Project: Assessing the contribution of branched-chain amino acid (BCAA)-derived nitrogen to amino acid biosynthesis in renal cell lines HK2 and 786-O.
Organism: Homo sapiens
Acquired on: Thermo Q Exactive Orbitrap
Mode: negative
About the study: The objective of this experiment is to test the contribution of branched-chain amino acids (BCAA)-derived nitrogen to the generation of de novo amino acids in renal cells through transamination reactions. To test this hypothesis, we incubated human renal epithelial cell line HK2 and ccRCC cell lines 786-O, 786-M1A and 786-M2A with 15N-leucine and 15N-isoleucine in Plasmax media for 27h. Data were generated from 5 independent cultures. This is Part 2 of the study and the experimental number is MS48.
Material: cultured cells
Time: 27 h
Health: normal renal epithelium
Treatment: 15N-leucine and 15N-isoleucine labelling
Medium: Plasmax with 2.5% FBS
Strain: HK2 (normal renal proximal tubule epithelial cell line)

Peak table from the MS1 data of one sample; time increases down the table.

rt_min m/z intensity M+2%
15.75 123.902 3.9e5 -
15.75 78.919 1.8e5 -
15.75 85.029 1.3e5 -
15.78 266.740 6.1e4 -
15.80 346.844 1.1e5 -
15.82 125.899 1.4e5 -
15.84 156.942 5.3e5 -
15.91 78.919 1.8e5 -
15.91 99.925 1.1e5 -
15.93 121.029 6.5e5 -
15.97 94.993 5.8e5 -
15.97 95.980 3.0e5 -
15.97 80.917 2.0e5 -
15.99 134.961 1.8e5 -
15.99 219.185 6.8e4 -
16.02 84.009 5.9e5 -
16.02 107.934 3.1e5 -
16.04 121.029 6.9e5 -
16.04 125.900 1.5e5 -
16.06 78.919 1.8e5 -
16.06 147.029 5.4e4 -
16.08 76.970 2.1e5 -
16.08 219.163 7.3e4 -
16.10 105.936 6.6e5 -
16.19 94.993 5.8e5 -
16.19 219.185 7.2e4 -
16.23 138.019 5.6e5 -
16.23 95.980 3.2e5 -
16.23 80.916 2.1e5 -
16.25 107.934 3.2e5 -
16.25 96.977 2.2e5 -
16.25 219.185 7.2e4 -
16.27 80.011 2.0e5 -
16.27 76.970 2.0e5 -
16.27 78.919 1.9e5 -
16.27 115.003 9.2e4 -
16.31 94.993 6.3e5 -
16.31 156.942 5.9e5 -
16.31 256.889 6.9e4 -
16.34 102.056 2.3e5 -
16.34 125.900 1.7e5 -
16.34 88.040 1.5e5 -
16.36 78.959 1.7e5 -
16.38 146.965 6.9e5 -
16.40 99.925 1.1e5 -
16.42 138.019 5.6e5 -
16.42 76.970 2.1e5 -
16.42 78.919 1.9e5 -
16.47 219.163 6.7e4 -
16.51 98.024 2.3e5 -
16.51 96.977 2.0e5 -
16.53 105.936 8.3e5 -
16.53 107.934 3.7e5 -
16.53 78.959 1.5e5 -
16.55 94.993 7.1e5 -
16.55 76.970 2.1e5 -
16.57 125.900 1.5e5 -
16.62 96.977 2.1e5 -
16.62 78.919 2.0e5 -
16.62 219.185 7.2e4 -
16.62 294.178 6.0e4 -
16.64 140.919 1.5e5 -
16.70 94.993 7.4e5 -
16.72 107.934 3.4e5 -
16.72 80.916 2.3e5 -
16.74 138.019 5.5e5 -
16.74 172.969 7.7e4 -
16.77 156.942 7.2e5 -
16.77 115.040 2.3e5 -
16.77 78.959 1.5e5 -
16.79 125.900 1.8e5 -
16.81 121.029 6.6e5 -
16.81 84.009 5.7e5 -
16.81 80.011 2.1e5 -
16.87 107.934 3.7e5 -
16.89 105.936 7.7e5 -
16.89 78.919 1.7e5 -
16.89 169.098 1.2e5 -
16.89 141.092 9.5e4 -
16.89 219.166 6.4e4 -
16.92 120.972 1.9e5 -
16.92 219.185 7.2e4 -
16.92 341.868 5.3e4 -
16.96 146.965 8.3e5 -
16.96 101.980 1.6e5 -
16.98 94.993 8.1e5 -
16.98 102.056 2.3e5 -
16.98 152.035 1.9e5 -
17.00 95.980 3.2e5 -
17.02 76.970 2.0e5 -
17.07 125.899 1.9e5 -
17.07 118.009 7.9e4 -
17.09 84.009 5.7e5 -
17.09 95.980 2.9e5 -
17.11 134.961 2.0e5 -
17.11 115.003 9.0e4 -
17.11 219.186 6.9e4 -
17.13 94.993 8.4e5 -
17.17 84.009 5.9e5 -
17.17 162.959 5.2e5 -
17.17 447.832 5.7e4 -
17.17 308.882 5.3e4 -
17.17 320.873 5.1e4 -
17.19 105.936 7.6e5 -
17.22 94.993 8.1e5 -
17.22 166.957 6.3e5 -
17.22 160.949 6.7e4 -
17.24 80.011 6.2e5 -
17.24 101.980 2.3e5 -
17.24 116.959 1.4e5 -
17.26 87.008 1.2e5 -
17.26 662.768 7.2e4 -
17.26 115.003 6.7e4 -
17.28 169.849 5.3e5 -
17.28 98.024 2.6e5 -
17.28 171.847 1.7e5 -
17.28 158.975 6.3e4 -
17.28 130.963 5.1e4 -
17.30 167.851 3.6e5 -
17.30 125.900 1.9e5 -
17.30 219.163 7.3e4 -
17.30 576.800 7.0e4 -
17.30 160.849 5.8e4 -
17.32 107.934 4.3e5 -
17.32 118.951 2.0e5 -
17.32 194.868 1.5e5 -
17.32 134.985 1.1e5 -
17.32 629.781 7.8e4 -
17.32 180.951 7.4e4 -
17.32 182.930 5.7e4 -
17.34 196.935 3.3e5 -
17.34 200.957 2.2e5 -
17.34 101.980 2.0e5 -
17.34 135.081 1.2e5 -
17.34 200.932 9.6e4 -
17.34 205.935 8.3e4 -
17.34 114.936 8.2e4 -
17.36 224.915 4.7e5 -
17.36 158.943 4.3e5 -
17.36 180.957 2.9e5 -
17.39 394.849 7.9e5 -
17.39 82.973 3.3e5 -
17.39 264.907 3.2e5 -
17.39 500.813 3.1e5 -
17.39 288.886 1.8e5 -
17.39 306.896 1.7e5 -
17.39 180.925 1.6e5 -
17.39 122.962 1.5e5 -
17.39 306.921 1.4e5 -
17.41 291.894 7.7e5 -
17.41 246.929 2.9e5 -
17.41 246.897 1.9e5 -
17.43 168.961 4.6e5 -
17.43 436.843 4.1e5 -
17.43 162.968 2.9e5 -
17.43 141.981 2.3e5 -
17.45 364.872 6.9e5 -
17.45 228.940 5.2e5 -
17.45 417.855 5.1e5 -
17.45 370.871 5.0e5 -
17.45 123.970 4.9e5 -
17.45 228.946 3.1e5 -
17.45 138.998 2.6e5 -
17.45 470.836 2.6e5 -
17.45 420.863 2.4e5 -
17.45 199.954 1.5e5 -
17.45 191.950 7.2e4 -
17.47 250.939 8.4e5 -
17.47 344.876 7.8e5 -
17.47 397.859 7.4e5 -
17.47 207.952 5.8e5 -
17.47 162.980 5.5e5 -
17.47 228.967 5.2e5 -
17.47 450.840 4.2e5 -
17.47 400.950 3.0e5 -
17.47 227.947 2.7e5 -
17.47 334.959 2.5e5 -
17.47 294.955 1.3e5 -
17.49 150.962 8.2e5 -
17.49 633.292 7.1e5 -
17.49 311.891 6.6e5 -
17.49 211.952 6.6e5 -
17.49 164.977 6.0e5 -
17.49 434.842 5.9e5 -
17.49 388.886 5.5e5 -
17.49 383.888 5.2e5 -
17.49 99.006 5.2e5 -
17.49 555.823 4.7e5 -
17.49 408.882 4.5e5 -
17.49 180.960 4.4e5 -
17.49 595.816 3.9e5 -
17.49 454.350 3.6e5 -
17.49 253.926 3.4e5 -
17.49 187.955 3.3e5 -
17.49 290.931 3.0e5 -
17.49 315.400 2.9e5 -
17.49 354.924 2.9e5 -
17.49 142.995 2.8e5 -
17.49 576.800 2.8e5 -
17.49 100.219 2.6e5 -
17.49 409.865 2.6e5 -
17.49 556.804 1.6e5 -
17.49 390.378 1.5e5 -
17.49 286.923 1.5e5 -
17.49 205.965 1.5e5 -
17.51 739.258 6.3e5 -
17.51 686.274 6.0e5 -
17.51 674.795 5.8e5 -
17.51 580.310 5.2e5 -
17.51 683.438 4.6e5 -
17.51 522.862 4.6e5 -
17.51 266.928 3.4e5 -
17.51 710.270 3.4e5 -
17.51 495.839 3.3e5 -
17.51 523.818 3.3e5 -
17.51 399.883 2.9e5 -
17.51 663.804 2.7e5 -
17.51 134.973 1.5e5 -
17.51 515.848 1.2e5 -
17.53 568.831 8.1e5 -
17.53 303.908 7.4e5 -
17.53 643.794 7.4e5 -
17.53 462.867 7.3e5 -
17.53 621.813 7.3e5 -
17.53 719.260 6.6e5 -
17.53 707.768 6.4e5 -
17.53 431.867 5.8e5 -
17.53 537.831 5.4e5 -
17.53 381.879 4.9e5 -
17.53 574.818 4.2e5 -
17.53 503.823 3.4e5 -
17.53 330.879 3.2e5 -
17.53 694.802 3.2e5 -
17.53 657.287 2.7e5 -
17.53 652.813 1.9e5 -
17.53 124.983 1.6e5 -
17.53 480.852 1.1e5 -
17.53 91.996 9.3e4 -
17.56 100.001 8.3e5 -
17.56 228.896 5.1e5 -
17.56 183.983 5.0e5 -
17.56 230.946 4.7e5 -
17.56 188.931 4.3e5 -
17.56 208.953 4.2e5 -
17.56 400.784 3.4e5 -
17.56 165.973 3.2e5 -
17.56 334.833 3.0e5 -
17.56 142.982 2.8e5 -
17.56 188.911 2.2e5 -
17.56 83.726 1.5e5 -
17.56 180.970 1.5e5 -
17.56 363.884 1.4e5 -
17.56 690.272 1.3e5 -
17.56 122.953 1.3e5 -
17.56 151.039 8.2e4 -
17.58 746.741 8.0e5 -
17.58 662.773 6.3e5 -
17.58 100.989 6.0e5 -
17.58 162.938 4.9e5 -
17.58 355.901 4.3e5 -
17.58 715.753 3.6e5 -
17.58 674.264 3.6e5 -
17.58 293.919 3.6e5 -
17.58 124.971 3.5e5 -
17.58 323.904 3.1e5 -
17.58 294.851 2.6e5 -
17.58 340.908 2.5e5 -
17.58 454.851 1.5e5 -
17.58 122.981 1.2e5 -
17.58 172.963 1.1e5 -
17.60 587.794 8.4e5 -
17.60 609.789 4.9e5 -
17.60 621.283 4.5e5 -
17.60 314.918 4.4e5 -
17.60 588.833 4.1e5 -
17.60 244.962 3.1e5 -
17.60 258.908 2.8e5 -
17.60 184.976 2.7e5 -
17.60 188.965 1.4e5 -
17.60 321.914 1.3e5 -
17.60 166.935 1.0e5 -
17.60 122.982 9.8e4 -
17.62 302.890 6.7e5 -
17.62 670.757 6.1e5 -
17.62 359.891 4.5e5 -
17.62 376.370 4.0e5 -
17.62 712.749 3.3e5 -
17.62 505.825 3.1e5 -
17.62 405.847 3.0e5 -
17.62 534.813 2.5e5 -
17.62 372.892 2.4e5 -
17.62 76.970 1.2e5 -
17.64 575.787 6.9e5 -
17.64 409.355 6.1e5 -
17.64 681.750 6.0e5 -
17.64 82.974 4.7e5 -
17.64 432.872 4.0e5 -
17.64 418.856 3.7e5 -
17.64 100.996 3.6e5 -
17.64 595.782 3.2e5 -
17.64 128.980 3.1e5 -
17.64 166.979 1.2e5 -
17.64 184.993 9.0e4 -
17.64 447.841 8.9e4 -
17.66 469.822 6.5e5 -
17.66 648.764 5.6e5 -
17.66 689.738 4.8e5 -
17.66 584.805 4.2e5 -
17.66 656.751 3.7e5 -
17.66 162.939 3.6e5 -
17.66 701.747 3.3e5 -
17.66 617.776 3.1e5 -
17.66 100.975 2.8e5 -
17.66 484.829 2.8e5 -
17.66 100.981 2.7e5 -
17.66 498.843 2.5e5 -
17.66 690.769 2.1e5 -
17.66 514.816 2.1e5 -
17.66 179.937 1.9e5 -
17.66 388.866 9.1e4 -
17.68 272.900 6.3e5 -
17.68 356.374 5.9e5 -
17.68 684.735 5.7e5 -
17.68 392.880 4.3e5 -
17.68 636.756 4.3e5 -
17.68 417.342 3.7e5 -
17.68 728.724 3.1e5 -
17.68 477.809 2.4e5 -
17.68 485.796 2.4e5 -
17.68 413.834 1.8e5 -
17.71 359.869 7.4e5 -
17.71 622.761 6.4e5 -
17.71 312.893 5.5e5 -
17.71 206.928 4.9e5 -
17.71 326.908 4.1e5 -
17.71 253.905 4.0e5 -
17.71 583.773 3.7e5 -
17.71 603.769 3.4e5 -
17.71 290.893 2.9e5 -
17.71 580.768 2.7e5 -
17.71 556.750 2.3e5 -
17.71 450.816 2.0e5 -
17.71 299.881 1.9e5 -
17.71 180.937 1.9e5 -
17.71 364.361 1.9e5 -
17.71 396.858 1.9e5 -
17.71 478.840 1.8e5 -
17.71 184.946 1.8e5 -
17.71 262.915 1.8e5 -
17.71 625.762 1.7e5 -
17.71 425.329 1.6e5 -
17.73 266.913 8.2e5 -
17.73 410.834 6.9e5 -
17.73 594.745 6.3e5 -
17.73 456.859 6.2e5 -
17.73 371.846 5.7e5 -
17.73 187.933 4.9e5 -
17.73 465.833 4.2e5 -
17.73 286.915 4.1e5 -
17.73 378.864 4.0e5 -
17.73 391.841 4.0e5 -
17.73 100.989 3.8e5 -
17.73 220.944 3.5e5 -
17.73 161.957 3.5e5 -
17.73 638.735 2.9e5 -
17.73 399.862 2.7e5 -
17.73 686.731 2.4e5 -
17.73 591.760 2.2e5 -
17.73 700.708 2.1e5 -
17.73 218.926 2.0e5 -
17.73 481.807 1.9e5 -
17.73 611.756 1.8e5 -
17.73 350.892 1.6e5 -
17.73 379.832 1.5e5 -
17.73 280.881 1.4e5 -
17.73 493.784 6.3e4 -
17.75 660.717 7.5e5 -
17.75 344.861 5.1e5 -
17.75 244.930 4.2e5 -
17.75 306.866 3.0e5 -
17.75 375.843 2.8e5 -
17.75 309.871 2.6e5 -
17.75 180.951 2.0e5 -
17.75 494.814 1.8e5 -
17.75 415.836 1.7e5 -
17.75 390.849 1.6e5 -
17.75 452.815 1.5e5 -
17.75 412.831 1.5e5 -
17.75 300.871 1.3e5 -
17.75 224.921 1.3e5 -
17.75 410.822 1.2e5 -
17.75 394.837 1.1e5 -
17.77 388.851 7.9e5 -
17.77 488.781 7.9e5 -
17.77 532.771 6.6e5 -
17.77 140.939 4.9e5 -
17.77 450.786 4.0e5 -
17.77 426.807 4.0e5 -
17.77 166.936 3.3e5 -
17.77 344.822 3.1e5 -
